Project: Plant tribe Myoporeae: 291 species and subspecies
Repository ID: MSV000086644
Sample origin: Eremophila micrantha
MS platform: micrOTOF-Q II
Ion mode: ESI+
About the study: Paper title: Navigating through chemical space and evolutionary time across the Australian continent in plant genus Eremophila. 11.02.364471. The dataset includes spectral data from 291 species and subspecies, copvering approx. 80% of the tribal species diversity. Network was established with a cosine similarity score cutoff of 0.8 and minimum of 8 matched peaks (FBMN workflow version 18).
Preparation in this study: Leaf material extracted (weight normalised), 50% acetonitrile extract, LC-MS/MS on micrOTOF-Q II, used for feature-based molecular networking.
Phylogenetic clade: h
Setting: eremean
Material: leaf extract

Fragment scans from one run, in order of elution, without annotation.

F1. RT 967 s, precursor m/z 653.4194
- 109.097 | 7
- 113.131 | 10
- 145.110 | 11
- 255.211 | 25
- 273.222 | 25
- 274.219 | 8
- 281.183 | 24
- 283.200 | 11
- 299.195 | 25
- 301.219 | 37
- 319.229 | 8
- 617.415 | 100
- 618.421 | 46
- 619.443 | 13

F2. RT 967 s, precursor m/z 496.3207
- 71.071 | 3
- 86.097 | 10
- 104.106 | 69
- 105.113 | 3
- 131.043 | 3
- 184.074 | 100
- 185.073 | 7
- 258.112 | 4
- 313.269 | 3
- 315.126 | 4
- 478.325 | 5
- 479.304 | 4

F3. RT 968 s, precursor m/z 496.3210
- 86.094 | 10
- 104.107 | 50
- 125.004 | 4
- 184.073 | 100
- 185.077 | 8
- 227.201 | 4
- 258.109 | 4
- 313.275 | 5
- 478.314 | 5
- 478.373 | 4

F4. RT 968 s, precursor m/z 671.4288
- 145.100 | 8
- 255.208 | 16
- 271.208 | 8
- 273.224 | 28
- 281.187 | 10
- 283.204 | 8
- 299.206 | 31
- 300.204 | 10
- 301.214 | 48
- 319.232 | 12
- 617.417 | 100
- 618.428 | 50
- 619.425 | 13
- 635.434 | 8

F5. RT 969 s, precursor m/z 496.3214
- 86.096 | 5
- 104.107 | 63
- 105.106 | 6
- 184.075 | 100
- 185.071 | 6
- 313.269 | 4
- 478.333 | 6

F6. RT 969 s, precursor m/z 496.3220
- 86.097 | 5
- 104.107 | 73
- 105.107 | 5
- 124.998 | 4
- 131.047 | 2
- 184.073 | 100
- 185.070 | 10
- 186.076 | 2
- 258.111 | 6
- 478.337 | 9
- 479.327 | 2

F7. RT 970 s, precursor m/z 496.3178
- 86.099 | 3
- 104.107 | 61
- 105.111 | 4
- 125.001 | 3
- 184.074 | 100
- 185.076 | 7
- 258.106 | 3
- 478.324 | 5
- 479.328 | 3

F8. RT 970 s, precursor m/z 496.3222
- 60.079 | 3
- 86.098 | 6
- 104.107 | 86
- 105.110 | 9
- 125.000 | 2
- 166.066 | 3
- 181.789 | 2
- 184.074 | 100
- 185.077 | 4
- 258.103 | 5
- 313.276 | 5
- 478.335 | 5
- 479.336 | 3

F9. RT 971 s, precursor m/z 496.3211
- 86.096 | 5
- 104.107 | 76
- 105.114 | 7
- 124.997 | 2
- 184.075 | 100
- 185.075 | 8
- 258.110 | 3
- 313.284 | 2
- 478.331 | 7
- 479.340 | 2

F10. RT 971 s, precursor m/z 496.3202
- 86.096 | 9
- 104.107 | 74
- 105.110 | 6
- 125.001 | 3
- 184.073 | 100
- 185.078 | 8
- 478.332 | 6
- 479.359 | 3

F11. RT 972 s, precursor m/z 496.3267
- 86.096 | 3
- 104.107 | 91
- 105.112 | 4
- 124.998 | 3
- 184.072 | 100
- 185.073 | 8
- 185.120 | 2
- 258.111 | 3
- 313.278 | 4
- 478.326 | 7
- 479.326 | 3

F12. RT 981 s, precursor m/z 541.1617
- 141.056 | 18
- 167.033 | 33
- 179.049 | 5
- 193.047 | 23
- 221.047 | 100
- 222.041 | 10
- 247.117 | 6

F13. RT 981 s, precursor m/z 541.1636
- 141.054 | 15
- 142.050 | 4
- 167.035 | 28
- 193.050 | 23
- 221.044 | 100
- 222.048 | 8
- 401.128 | 7

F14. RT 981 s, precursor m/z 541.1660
- 131.043 | 4
- 141.054 | 9
- 167.033 | 24
- 168.042 | 4
- 193.052 | 21
- 221.046 | 100
- 222.048 | 14
- 222.093 | 4
- 233.114 | 3
- 337.251 | 3
- 373.124 | 4
- 401.156 | 4

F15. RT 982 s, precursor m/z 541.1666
- 141.052 | 12
- 141.082 | 2
- 167.034 | 22
- 168.039 | 4
- 193.049 | 27
- 194.053 | 2
- 221.045 | 100
- 222.047 | 15
- 223.055 | 4
- 401.135 | 3
- 401.187 | 3

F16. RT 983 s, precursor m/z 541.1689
- 141.054 | 13
- 142.067 | 4
- 167.033 | 32
- 168.038 | 3
- 193.049 | 20
- 194.051 | 6
- 221.045 | 100
- 222.046 | 13
- 222.137 | 2
- 223.062 | 2
- 313.061 | 3
- 401.132 | 5
- 479.047 | 2

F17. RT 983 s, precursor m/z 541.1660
- 131.063 | 3
- 141.055 | 17
- 167.034 | 29
- 168.052 | 3
- 193.051 | 22
- 221.045 | 100
- 222.045 | 12
- 223.044 | 3
- 401.137 | 5
- 401.211 | 2
- 402.139 | 3
- 402.225 | 3
- 436.085 | 2
- 534.178 | 2

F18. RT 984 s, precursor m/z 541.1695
- 131.055 | 2
- 141.056 | 12
- 167.035 | 22
- 168.045 | 3
- 191.081 | 3
- 193.048 | 23
- 194.053 | 7
- 221.044 | 100
- 222.044 | 12
- 223.068 | 3
- 361.117 | 2
- 383.115 | 2
- 401.132 | 4
- 435.113 | 4

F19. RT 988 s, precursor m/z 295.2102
- 67.054 | 45
- 69.069 | 50
- 79.054 | 31
- 81.033 | 100
- 81.071 | 69
- 91.052 | 20
- 93.069 | 57
- 95.049 | 68
- 95.084 | 33
- 107.085 | 27
- 109.100 | 28
- 133.099 | 27
- 151.110 | 65
- 165.126 | 33

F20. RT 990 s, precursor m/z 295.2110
- 67.054 | 43
- 69.069 | 40
- 79.054 | 65
- 81.033 | 100
- 81.070 | 69
- 83.048 | 25
- 91.053 | 28
- 93.070 | 51
- 95.049 | 60
- 95.086 | 30
- 107.086 | 32
- 109.101 | 32
- 151.113 | 61
- 165.129 | 24

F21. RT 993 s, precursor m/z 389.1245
- 105.034 | 5
- 131.049 | 15
- 140.056 | 7
- 179.031 | 9
- 179.069 | 5
- 199.070 | 7
- 229.108 | 6
- 239.066 | 5
- 240.071 | 7
- 267.071 | 28
- 285.073 | 100
- 286.072 | 16

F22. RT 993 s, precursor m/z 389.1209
- 131.048 | 24
- 132.047 | 4
- 167.011 | 4
- 179.035 | 8
- 199.070 | 6
- 267.063 | 33
- 267.159 | 3
- 268.073 | 10
- 269.186 | 3
- 285.075 | 100
- 286.077 | 18
- 287.082 | 4
- 371.113 | 9

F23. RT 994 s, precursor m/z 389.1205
- 97.080 | 3
- 103.055 | 5
- 105.036 | 5
- 131.051 | 20
- 132.053 | 3
- 179.037 | 12
- 239.065 | 4
- 267.065 | 30
- 268.070 | 6
- 269.073 | 3
- 285.076 | 100
- 286.078 | 18
- 287.088 | 4
- 347.127 | 3

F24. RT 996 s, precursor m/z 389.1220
- 103.052 | 5
- 131.047 | 19
- 132.051 | 5
- 173.099 | 4
- 179.041 | 7
- 197.038 | 4
- 199.075 | 5
- 239.077 | 5
- 257.071 | 5
- 267.073 | 34
- 268.067 | 9
- 285.075 | 100
- 286.078 | 20

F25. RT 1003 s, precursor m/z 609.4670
- 81.068 | 8
- 95.084 | 13
- 133.098 | 9
- 147.118 | 11
- 149.131 | 9
- 159.113 | 8
- 161.130 | 28
- 173.132 | 11
- 201.163 | 29
- 259.242 | 12
- 269.227 | 85
- 270.228 | 25
- 287.237 | 100
- 288.241 | 28

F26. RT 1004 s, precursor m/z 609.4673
- 109.100 | 7
- 121.099 | 8
- 133.101 | 7
- 135.116 | 14
- 147.115 | 8
- 159.115 | 9
- 161.132 | 21
- 175.149 | 7
- 201.163 | 13
- 259.244 | 13
- 269.225 | 87
- 270.230 | 21
- 287.236 | 100
- 288.239 | 25

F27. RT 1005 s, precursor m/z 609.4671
- 109.102 | 9
- 133.101 | 7
- 135.118 | 7
- 145.100 | 7
- 147.117 | 9
- 149.131 | 10
- 161.131 | 17
- 201.164 | 22
- 213.165 | 8
- 259.241 | 13
- 269.225 | 91
- 270.228 | 22
- 287.235 | 100
- 288.239 | 26

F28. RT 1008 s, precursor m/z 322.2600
- 81.070 | 91
- 93.069 | 52
- 95.085 | 82
- 105.070 | 55
- 107.084 | 58
- 109.100 | 63
- 121.101 | 82
- 123.116 | 56
- 133.101 | 63
- 135.115 | 51
- 147.117 | 67
- 161.132 | 100
- 201.162 | 55
- 269.225 | 67

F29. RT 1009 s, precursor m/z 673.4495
- 131.084 | 7
- 159.118 | 5
- 185.127 | 5
- 199.152 | 9
- 245.175 | 7
- 255.208 | 30
- 273.217 | 43
- 274.221 | 9
- 283.209 | 8
- 284.201 | 5
- 301.216 | 100
- 302.220 | 18
- 319.227 | 36
- 320.226 | 14

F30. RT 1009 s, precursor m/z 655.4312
- 127.107 | 9
- 131.084 | 11
- 163.076 | 10
- 219.156 | 15
- 255.208 | 40
- 255.247 | 11
- 256.216 | 14
- 273.223 | 41
- 274.217 | 12
- 299.220 | 8
- 301.215 | 100
- 302.216 | 17
- 319.231 | 31
- 320.243 | 8

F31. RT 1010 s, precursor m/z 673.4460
- 81.069 | 4
- 131.086 | 7
- 159.117 | 7
- 199.139 | 5
- 245.153 | 9
- 255.210 | 26
- 256.211 | 8
- 273.221 | 35
- 274.220 | 12
- 283.211 | 6
- 301.216 | 100
- 302.220 | 30
- 319.227 | 33
- 320.224 | 6

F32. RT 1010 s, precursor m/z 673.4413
- 105.066 | 6
- 131.086 | 9
- 143.096 | 5
- 199.146 | 6
- 245.157 | 7
- 255.209 | 38
- 273.220 | 59
- 274.235 | 8
- 274.281 | 6
- 283.201 | 12
- 301.215 | 100
- 302.219 | 23
- 319.225 | 43
- 320.238 | 15

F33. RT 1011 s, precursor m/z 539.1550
- 165.019 | 30
- 167.026 | 6
- 269.080 | 100
- 270.090 | 9
- 271.089 | 14
- 283.094 | 5

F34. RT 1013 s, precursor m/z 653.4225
- 123.117 | 17
- 131.083 | 18
- 159.118 | 21
- 191.102 | 22
- 199.149 | 19
- 255.213 | 55
- 273.220 | 100
- 274.242 | 17
- 283.205 | 24
- 299.193 | 19
- 301.215 | 100
- 319.223 | 32
- 319.279 | 23
- 619.436 | 20

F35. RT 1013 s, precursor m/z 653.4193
- 131.080 | 16
- 135.114 | 16
- 145.099 | 16
- 147.070 | 13
- 185.132 | 13
- 187.143 | 17
- 199.142 | 14
- 255.210 | 41
- 273.224 | 89
- 274.217 | 20
- 299.204 | 37
- 301.212 | 100
- 315.200 | 16
- 319.225 | 52

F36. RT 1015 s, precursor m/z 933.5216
- 245.149 | 5
- 255.209 | 19
- 256.209 | 3
- 273.221 | 5
- 283.202 | 9
- 301.215 | 100
- 302.220 | 17
- 303.221 | 3
- 431.260 | 13
- 432.255 | 3
- 449.268 | 62
- 450.269 | 18
- 467.277 | 5
- 468.281 | 3

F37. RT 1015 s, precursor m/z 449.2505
- 81.068 | 50
- 95.085 | 45
- 119.086 | 32
- 121.103 | 35
- 131.049 | 86
- 133.101 | 28
- 145.105 | 27
- 147.115 | 36
- 159.115 | 25
- 161.134 | 28
- 199.149 | 38
- 227.173 | 25
- 255.211 | 100
- 301.212 | 60

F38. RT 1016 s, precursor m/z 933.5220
- 245.151 | 4
- 255.209 | 18
- 256.212 | 4
- 273.217 | 3
- 283.207 | 6
- 301.215 | 100
- 302.220 | 19
- 431.255 | 12
- 432.258 | 4
- 449.268 | 57
- 450.271 | 17
- 451.269 | 4
- 467.278 | 6
- 468.278 | 2

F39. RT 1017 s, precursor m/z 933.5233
- 245.153 | 3
- 255.208 | 19
- 256.212 | 4
- 257.220 | 2
- 273.220 | 3
- 283.205 | 7
- 301.214 | 100
- 302.218 | 20
- 431.256 | 10
- 432.261 | 3
- 449.267 | 57
- 450.271 | 20
- 451.274 | 2
- 467.278 | 6

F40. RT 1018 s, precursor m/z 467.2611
- 81.069 | 23
- 95.086 | 36
- 109.102 | 22
- 131.049 | 34
- 145.101 | 23
- 147.114 | 19
- 159.114 | 31
- 187.148 | 22
- 199.145 | 33
- 213.162 | 18
- 245.156 | 30
- 255.212 | 100
- 256.217 | 26
- 301.223 | 41

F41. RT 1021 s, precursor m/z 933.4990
- 245.153 | 3
- 255.209 | 13
- 256.215 | 3
- 273.219 | 4
- 283.206 | 8
- 301.215 | 100
- 302.218 | 14
- 303.222 | 3
- 431.254 | 9
- 432.268 | 5
- 449.267 | 49
- 450.269 | 16
- 451.280 | 3
- 467.279 | 5

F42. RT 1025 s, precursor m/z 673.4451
- 131.078 | 12
- 145.101 | 18
- 255.210 | 83
- 273.222 | 54
- 283.204 | 53
- 284.211 | 14
- 299.195 | 16
- 301.214 | 79
- 302.215 | 26
- 601.421 | 100
- 602.427 | 57
- 617.407 | 12
- 619.433 | 75
- 620.449 | 20

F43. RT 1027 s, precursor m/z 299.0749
- 69.072 | 6
- 105.072 | 12
- 109.097 | 6
- 131.086 | 7
- 133.102 | 10
- 143.080 | 7
- 147.112 | 6
- 157.102 | 9
- 193.014 | 13
- 193.093 | 6
- 195.030 | 100
- 196.029 | 23
- 255.211 | 7
- 274.972 | 6

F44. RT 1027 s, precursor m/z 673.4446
- 159.119 | 14
- 199.152 | 13
- 255.207 | 36
- 256.214 | 16
- 273.218 | 55
- 274.224 | 17
- 283.204 | 60
- 284.205 | 18
- 301.217 | 100
- 302.227 | 13
- 601.427 | 80
- 602.436 | 34
- 619.434 | 37
- 620.437 | 21

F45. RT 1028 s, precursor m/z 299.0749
- 81.067 | 5
- 95.082 | 4
- 121.106 | 3
- 131.087 | 5
- 133.097 | 3
- 143.082 | 6
- 147.119 | 4
- 159.117 | 4
- 185.139 | 4
- 193.010 | 15
- 194.007 | 4
- 195.029 | 100
- 196.033 | 11
- 255.203 | 4

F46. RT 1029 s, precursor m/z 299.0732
- 81.070 | 6
- 95.088 | 4
- 109.099 | 6
- 119.090 | 3
- 135.122 | 2
- 157.101 | 3
- 159.116 | 4
- 178.991 | 3
- 193.015 | 11
- 195.028 | 100
- 196.029 | 12
- 199.148 | 3
- 213.217 | 4
- 227.174 | 2

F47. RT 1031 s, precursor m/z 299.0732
- 81.071 | 9
- 91.053 | 8
- 93.067 | 9
- 95.080 | 6
- 119.088 | 8
- 133.100 | 8
- 145.104 | 9
- 149.060 | 6
- 159.113 | 8
- 171.118 | 7
- 193.011 | 23
- 195.027 | 100
- 196.030 | 15
- 255.207 | 9

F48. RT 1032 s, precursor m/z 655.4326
- 109.109 | 12
- 199.145 | 12
- 245.152 | 34
- 255.210 | 58
- 273.222 | 37
- 283.205 | 42
- 284.221 | 14
- 301.219 | 57
- 302.214 | 18
- 319.232 | 12
- 565.421 | 12
- 601.421 | 100
- 602.425 | 50
- 619.489 | 13

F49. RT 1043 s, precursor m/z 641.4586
- 111.116 | 11
- 179.107 | 47
- 191.105 | 12
- 193.123 | 33
- 201.163 | 19
- 207.139 | 11
- 219.139 | 23
- 233.154 | 15
- 247.168 | 33
- 257.225 | 100
- 258.230 | 22
- 285.220 | 44
- 303.231 | 100
- 304.235 | 23

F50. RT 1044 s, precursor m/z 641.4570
- 165.092 | 9
- 179.106 | 40
- 193.122 | 27
- 201.163 | 15
- 205.123 | 9
- 207.137 | 11
- 219.137 | 21
- 233.153 | 10
- 247.169 | 25
- 257.225 | 92
- 258.229 | 18
- 285.221 | 38
- 303.231 | 100
- 304.234 | 19

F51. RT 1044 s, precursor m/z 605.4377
- 149.058 | 20
- 179.106 | 38
- 191.108 | 18
- 193.122 | 38
- 201.164 | 39
- 219.137 | 22
- 233.152 | 17
- 247.168 | 33
- 257.227 | 100
- 258.228 | 22
- 285.220 | 63
- 286.225 | 15
- 303.229 | 63
- 304.233 | 17

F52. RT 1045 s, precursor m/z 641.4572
- 109.100 | 10
- 111.117 | 10
- 179.106 | 43
- 193.123 | 30
- 201.163 | 13
- 207.138 | 11
- 219.138 | 23
- 233.153 | 12
- 247.169 | 23
- 257.226 | 100
- 258.230 | 22
- 285.220 | 41
- 303.231 | 96
- 304.236 | 20

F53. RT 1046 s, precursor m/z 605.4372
- 109.100 | 15
- 149.059 | 16
- 179.107 | 38
- 191.106 | 16
- 193.122 | 32
- 201.163 | 38
- 219.139 | 22
- 247.170 | 23
- 257.225 | 100
- 258.230 | 15
- 285.220 | 58
- 286.221 | 13
- 303.230 | 66
- 304.234 | 18

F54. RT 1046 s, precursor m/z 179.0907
- 77.038 | 23
- 79.054 | 33
- 81.067 | 11
- 91.054 | 64
- 92.059 | 5
- 93.069 | 12
- 95.048 | 5
- 105.070 | 100
- 106.073 | 11
- 107.086 | 11
- 131.086 | 12
- 133.102 | 62
- 134.104 | 4
- 161.100 | 5

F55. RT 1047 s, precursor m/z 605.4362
- 109.100 | 14
- 149.059 | 15
- 179.106 | 42
- 193.122 | 39
- 201.164 | 42
- 219.137 | 25
- 229.156 | 14
- 247.169 | 26
- 257.226 | 100
- 258.230 | 23
- 285.220 | 64
- 286.225 | 17
- 303.230 | 69
- 304.235 | 17

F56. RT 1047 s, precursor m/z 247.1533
- 67.053 | 18
- 81.070 | 21
- 91.055 | 26
- 93.071 | 32
- 95.085 | 20
- 105.069 | 25
- 107.086 | 22
- 119.085 | 17
- 131.087 | 23
- 133.100 | 20
- 145.102 | 49
- 159.117 | 32
- 201.163 | 100
- 202.164 | 17

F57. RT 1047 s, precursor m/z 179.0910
- 65.036 | 6
- 67.054 | 11
- 77.039 | 24
- 79.054 | 42
- 91.054 | 69
- 93.068 | 17
- 95.047 | 12
- 105.071 | 100
- 106.074 | 10
- 107.084 | 11
- 131.086 | 9
- 133.101 | 59
- 134.103 | 10
- 161.094 | 9

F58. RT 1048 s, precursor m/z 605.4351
- 149.059 | 19
- 179.106 | 48
- 191.105 | 16
- 193.122 | 36
- 201.163 | 30
- 219.138 | 21
- 229.159 | 14
- 247.169 | 24
- 257.226 | 100
- 258.230 | 24
- 285.221 | 63
- 286.224 | 17
- 303.230 | 76
- 304.234 | 13

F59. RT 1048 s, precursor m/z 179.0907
- 77.038 | 23
- 79.054 | 28
- 81.068 | 7
- 91.054 | 70
- 92.059 | 7
- 93.070 | 15
- 105.070 | 100
- 106.072 | 6
- 107.048 | 7
- 119.087 | 6
- 131.083 | 10
- 133.102 | 60
- 134.106 | 6
- 161.100 | 7

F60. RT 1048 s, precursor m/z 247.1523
- 81.069 | 17
- 91.055 | 21
- 93.069 | 19
- 95.085 | 28
- 105.070 | 25
- 107.084 | 30
- 119.087 | 17
- 131.085 | 23
- 133.101 | 14
- 145.100 | 59
- 159.118 | 25
- 161.133 | 18
- 201.164 | 100
- 202.167 | 26

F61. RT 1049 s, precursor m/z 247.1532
- 79.057 | 15
- 81.071 | 14
- 91.054 | 22
- 93.069 | 25
- 95.085 | 22
- 105.071 | 33
- 107.083 | 29
- 119.084 | 25
- 131.084 | 18
- 145.100 | 60
- 159.117 | 30
- 173.130 | 16
- 201.163 | 100
- 202.166 | 20

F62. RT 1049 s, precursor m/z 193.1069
- 67.054 | 19
- 77.042 | 7
- 79.052 | 40
- 81.068 | 28
- 91.054 | 91
- 93.070 | 25
- 105.070 | 100
- 106.073 | 11
- 107.085 | 13
- 117.074 | 7
- 119.085 | 35
- 145.102 | 9
- 147.118 | 48
- 175.113 | 26

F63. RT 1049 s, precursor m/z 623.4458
- 165.090 | 11
- 179.109 | 38
- 191.108 | 13
- 193.120 | 32
- 201.165 | 14
- 205.119 | 12
- 219.141 | 16
- 233.152 | 14
- 247.168 | 23
- 257.227 | 100
- 258.228 | 22
- 285.220 | 37
- 303.231 | 90
- 304.234 | 20

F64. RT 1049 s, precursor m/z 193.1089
- 67.053 | 21
- 77.039 | 27
- 79.054 | 32
- 81.070 | 46
- 91.055 | 70
- 93.069 | 29
- 95.081 | 16
- 105.069 | 100
- 107.087 | 18
- 117.071 | 12
- 119.085 | 69
- 121.102 | 13
- 147.117 | 59
- 175.110 | 29

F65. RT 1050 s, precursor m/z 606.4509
- 149.059 | 20
- 179.106 | 47
- 191.108 | 19
- 193.122 | 35
- 201.162 | 41
- 219.139 | 21
- 247.169 | 31
- 257.225 | 100
- 258.227 | 20
- 271.096 | 29
- 285.220 | 70
- 286.224 | 19
- 303.230 | 70
- 304.232 | 19

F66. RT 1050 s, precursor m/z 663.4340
- 299.193 | 3
- 325.214 | 56
- 326.220 | 12
- 326.281 | 3
- 343.223 | 100
- 344.226 | 25
- 345.229 | 4
- 361.233 | 4

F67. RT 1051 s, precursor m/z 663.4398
- 131.051 | 4
- 277.210 | 2
- 325.212 | 64
- 326.215 | 9
- 343.223 | 100
- 344.224 | 21
- 345.231 | 3
- 361.236 | 4
- 398.038 | 2
- 476.373 | 2

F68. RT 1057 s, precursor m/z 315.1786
- 67.055 | 10
- 69.068 | 7
- 81.069 | 20
- 109.100 | 100
- 110.105 | 11
- 111.006 | 7
- 179.068 | 6
- 203.130 | 6
- 207.105 | 10
- 219.127 | 6
- 231.094 | 7
- 231.136 | 6
- 245.123 | 11
- 246.117 | 7

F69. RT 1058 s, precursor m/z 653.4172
- 131.083 | 10
- 145.098 | 12
- 187.142 | 9
- 255.216 | 11
- 271.204 | 12
- 273.219 | 46
- 274.232 | 11
- 283.202 | 11
- 299.198 | 22
- 301.215 | 100
- 301.347 | 8
- 302.215 | 22
- 319.231 | 20
- 637.451 | 37

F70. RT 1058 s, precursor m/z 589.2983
- 157.105 | 8
- 167.033 | 100
- 168.036 | 11
- 171.115 | 8
- 271.090 | 22
- 283.091 | 12
- 287.160 | 7
- 337.140 | 12
- 381.207 | 14
- 385.249 | 9
- 409.192 | 7
- 413.245 | 8
- 431.260 | 11
- 553.296 | 7

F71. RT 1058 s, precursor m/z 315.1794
- 67.056 | 20
- 81.070 | 11
- 103.871 | 4
- 109.101 | 100
- 110.105 | 9
- 171.120 | 4
- 189.082 | 9
- 190.098 | 4
- 207.109 | 14
- 219.105 | 5
- 221.154 | 5
- 231.100 | 7
- 232.106 | 6
- 245.119 | 5

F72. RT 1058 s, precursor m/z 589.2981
- 145.100 | 6
- 167.034 | 100
- 168.041 | 8
- 171.114 | 5
- 271.091 | 13
- 283.093 | 5
- 337.147 | 6
- 381.207 | 9
- 385.246 | 9
- 386.255 | 5
- 409.206 | 6
- 413.237 | 6
- 414.239 | 5
- 431.252 | 11

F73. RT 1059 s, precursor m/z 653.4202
- 207.134 | 9
- 255.209 | 28
- 271.209 | 13
- 273.219 | 47
- 274.219 | 14
- 283.207 | 12
- 299.200 | 41
- 301.213 | 100
- 302.225 | 21
- 317.219 | 11
- 319.229 | 20
- 320.225 | 10
- 637.448 | 16
- 637.512 | 14

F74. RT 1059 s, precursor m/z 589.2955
- 167.033 | 100
- 168.037 | 8
- 171.117 | 8
- 271.097 | 9
- 283.095 | 7
- 337.142 | 9
- 381.205 | 7
- 385.256 | 7
- 409.196 | 7
- 413.243 | 6
- 431.257 | 14
- 432.277 | 6
- 553.302 | 10
- 571.311 | 8

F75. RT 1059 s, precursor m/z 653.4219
- 145.098 | 11
- 255.214 | 21
- 256.203 | 12
- 271.200 | 11
- 273.220 | 63
- 274.231 | 9
- 281.182 | 10
- 299.203 | 36
- 300.192 | 8
- 301.211 | 100
- 302.218 | 27
- 317.214 | 8
- 319.227 | 22
- 637.447 | 23

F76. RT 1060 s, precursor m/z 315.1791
- 67.054 | 11
- 79.054 | 3
- 81.070 | 11
- 91.053 | 3
- 109.101 | 100
- 110.102 | 9
- 153.051 | 3
- 161.095 | 7
- 189.089 | 7
- 193.084 | 3
- 207.102 | 11
- 208.108 | 3
- 231.102 | 5
- 246.122 | 3

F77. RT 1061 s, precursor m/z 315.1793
- 67.055 | 13
- 81.069 | 7
- 109.101 | 100
- 110.103 | 12
- 161.093 | 2
- 189.091 | 8
- 207.100 | 12
- 231.103 | 5
- 245.118 | 4

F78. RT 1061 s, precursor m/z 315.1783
- 67.054 | 20
- 81.071 | 6
- 109.101 | 100
- 110.106 | 9
- 189.090 | 6
- 207.102 | 15
- 208.107 | 3
- 231.106 | 5
- 245.115 | 3

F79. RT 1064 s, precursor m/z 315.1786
- 67.054 | 14
- 81.070 | 7
- 109.101 | 100
- 110.104 | 9
- 161.098 | 2
- 189.091 | 4
- 207.100 | 13
- 231.101 | 5

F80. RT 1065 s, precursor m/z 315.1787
- 67.054 | 15
- 81.069 | 6
- 109.101 | 100
- 110.104 | 8
- 189.092 | 6
- 207.100 | 13
- 231.104 | 4

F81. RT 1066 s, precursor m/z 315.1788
- 67.055 | 17
- 81.069 | 8
- 109.101 | 100
- 110.104 | 8
- 189.093 | 6
- 207.101 | 12
- 231.099 | 4

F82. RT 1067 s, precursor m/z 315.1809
- 67.055 | 16
- 81.070 | 6
- 109.101 | 100
- 110.105 | 8
- 161.098 | 3
- 189.091 | 6
- 207.101 | 14
- 231.102 | 6
- 245.115 | 2

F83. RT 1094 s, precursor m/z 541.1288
- 131.053 | 16
- 153.019 | 6
- 178.996 | 13
- 197.058 | 6
- 257.075 | 11
- 283.057 | 100
- 284.060 | 11
- 284.130 | 4
- 405.061 | 19
- 406.059 | 8
- 419.078 | 6
- 491.106 | 5
- 509.114 | 7
- 510.125 | 8

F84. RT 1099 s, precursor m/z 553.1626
- 179.031 | 21
- 180.033 | 3
- 283.093 | 100
- 284.101 | 10

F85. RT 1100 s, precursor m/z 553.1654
- 131.048 | 2
- 179.035 | 22
- 283.094 | 100
- 283.224 | 4
- 284.098 | 18
- 285.097 | 3
- 449.066 | 4

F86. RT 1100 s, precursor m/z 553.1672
- 131.050 | 4
- 179.034 | 28
- 283.095 | 100
- 283.200 | 3
- 283.255 | 2
- 284.098 | 23
- 285.108 | 4

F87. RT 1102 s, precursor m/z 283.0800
- 74.067 | 5
- 121.026 | 5
- 149.022 | 16
- 151.042 | 5
- 179.034 | 100
- 180.036 | 11
- 197.057 | 4
- 241.078 | 6

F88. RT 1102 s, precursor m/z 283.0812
- 95.047 | 7
- 121.029 | 7
- 149.027 | 11
- 151.033 | 6
- 179.034 | 100
- 179.111 | 9
- 180.036 | 14
- 183.092 | 5
- 197.046 | 5
- 270.071 | 5

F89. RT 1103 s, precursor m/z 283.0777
- 121.030 | 5
- 149.020 | 11
- 179.033 | 100
- 179.088 | 6
- 180.036 | 10
- 197.040 | 6
- 213.122 | 5

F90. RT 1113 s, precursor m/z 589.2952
- 131.075 | 11
- 141.065 | 11
- 167.033 | 100
- 168.037 | 13
- 171.112 | 9
- 271.093 | 44
- 311.078 | 10
- 357.247 | 9
- 385.257 | 9
- 403.268 | 11
- 431.265 | 10
- 525.312 | 11
- 571.299 | 55
- 572.310 | 26

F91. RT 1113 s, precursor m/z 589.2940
- 131.049 | 23
- 167.033 | 100
- 271.091 | 66
- 272.106 | 9
- 283.093 | 14
- 337.128 | 11
- 381.266 | 9
- 403.269 | 13
- 525.296 | 11
- 570.293 | 10
- 571.308 | 60
- 572.307 | 17
- 572.362 | 12
- 573.303 | 14
